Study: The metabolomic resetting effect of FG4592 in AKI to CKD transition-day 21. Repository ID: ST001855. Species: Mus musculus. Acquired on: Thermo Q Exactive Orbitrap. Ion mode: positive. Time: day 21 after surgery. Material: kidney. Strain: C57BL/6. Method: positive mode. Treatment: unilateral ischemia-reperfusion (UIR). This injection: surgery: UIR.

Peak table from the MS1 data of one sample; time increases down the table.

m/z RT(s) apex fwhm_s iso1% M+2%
130.0 758 8.3e6 8 2 -
339.2 758 4.5e6 6 - -
228.2 759 2.1e7 5 16 1
332.3 759 1.8e7 5 17 -
279.2 759 1.5e7 9 - -
304.3 759 1.5e7 5 18 -
245.3 759 7.1e6 6 - -
100.1 761 2.8e7 8 - -
469.3 761 2.0e7 6 34 6
423.3 761 1.9e7 6 32 5
681.3 761 1.6e7 6 41 11
827.4 761 1.3e7 6 47 14
451.3 761 1.1e7 6 32 -
747.4 761 8.5e6 6 53 11
441.3 761 7.7e6 6 30 -
316.3 763 4.4e6 14 18 -
286.3 764 1.7e7 5 21 -
496.3 764 1.1e7 5 - -
111.0 764 1.1e7 6 - -
298.3 764 6.7e6 5 13 -
268.3 766 6.3e6 6 2 -
760.4 766 4.6e6 6 - -
100.1 767 2.9e7 9 - -
209.1 767 4.2e6 8 - -
496.3 769 8.6e7 5 32 5
522.4 770 4.6e6 15 25 -
100.1 772 2.6e7 6 9 7
111.0 772 1.1e7 6 1 -
518.3 772 7.1e6 9 24 -
303.3 773 4.7e7 8 9 -
316.3 773 1.0e7 5 - -
158.2 773 1.0e7 6 13 -
303.3 775 3.3e7 4 13 -
347.3 775 2.4e7 4 11 -
83.1 775 1.8e7 32 - -
130.0 775 9.6e6 30 - -
110.0 775 6.8e6 29 - -
368.3 775 6.0e6 4 - -
526.3 775 5.2e6 11 29 -
316.3 776 6.0e7 4 16 -
390.4 776 2.2e7 6 22 -
258.3 776 6.2e6 4 - -
412.3 776 4.1e6 6 - -
155.0 776 3.8e6 18 10 -
111.0 778 1.4e7 9 - -
149.0 778 1.3e7 7 3 -
317.3 778 1.2e7 10 - -
341.3 778 4.2e6 24 22 -
316.3 779 9.3e7 6 10 -
496.3 779 5.6e7 7 - -
111.0 782 1.7e7 7 - -
316.3 784 2.3e8 6 - -
100.1 784 3.0e7 6 - -
149.0 784 1.5e7 20 3 4
496.3 785 3.8e7 11 - -
272.3 785 2.7e7 6 - -
279.2 785 1.6e7 20 18 -
300.3 785 1.1e7 6 20 -
110.0 785 6.7e6 15 8 -
526.3 785 5.7e6 37 - -
318.3 785 5.6e6 11 9 3
282.3 785 5.0e6 6 22 -
157.0 785 3.9e6 96 10 -
353.2 787 5.6e6 4 19 6
295.2 787 5.4e6 6 - -
316.3 788 2.1e8 11 - -
100.1 788 3.0e7 12 - -
331.2 788 6.4e6 8 20 10
130.1 790 7.8e6 9 - -
272.3 791 2.0e7 8 - -
362.3 791 7.2e6 6 12 -
360.3 791 6.9e6 6 21 3
111.0 793 1.5e7 6 - -
329.2 793 1.0e7 5 21 -
172.2 793 3.8e6 9 11 -
110.0 794 8.1e6 15 7 -
131.5 794 7.5e6 51 - -
111.0 796 1.5e7 8 1 8
100.1 797 2.6e7 6 - -
493.3 797 1.1e7 5 - -
314.3 797 5.9e6 6 20 -
354.3 797 4.3e6 8 24 -
111.0 799 1.6e7 9 1 -
112.0 799 6.9e6 39 - -
140.0 800 5.8e6 65 9 3
478.2 802 6.7e6 6 27 3
331.3 804 3.2e7 5 10 -
282.3 804 2.3e7 8 9 -
375.4 805 1.9e7 4 - -
418.4 805 1.4e7 6 - -
396.3 805 1.1e7 4 23 -
440.4 805 6.3e6 6 26 -
448.3 805 5.7e6 6 28 12
330.3 807 5.5e7 4 - -
398.2 807 1.3e7 7 30 -
522.4 808 2.5e7 10 27 -
398.2 808 1.8e7 6 22 -
376.3 808 1.6e7 4 - -
393.3 808 1.2e7 4 - -
282.3 811 1.0e8 7 21 2
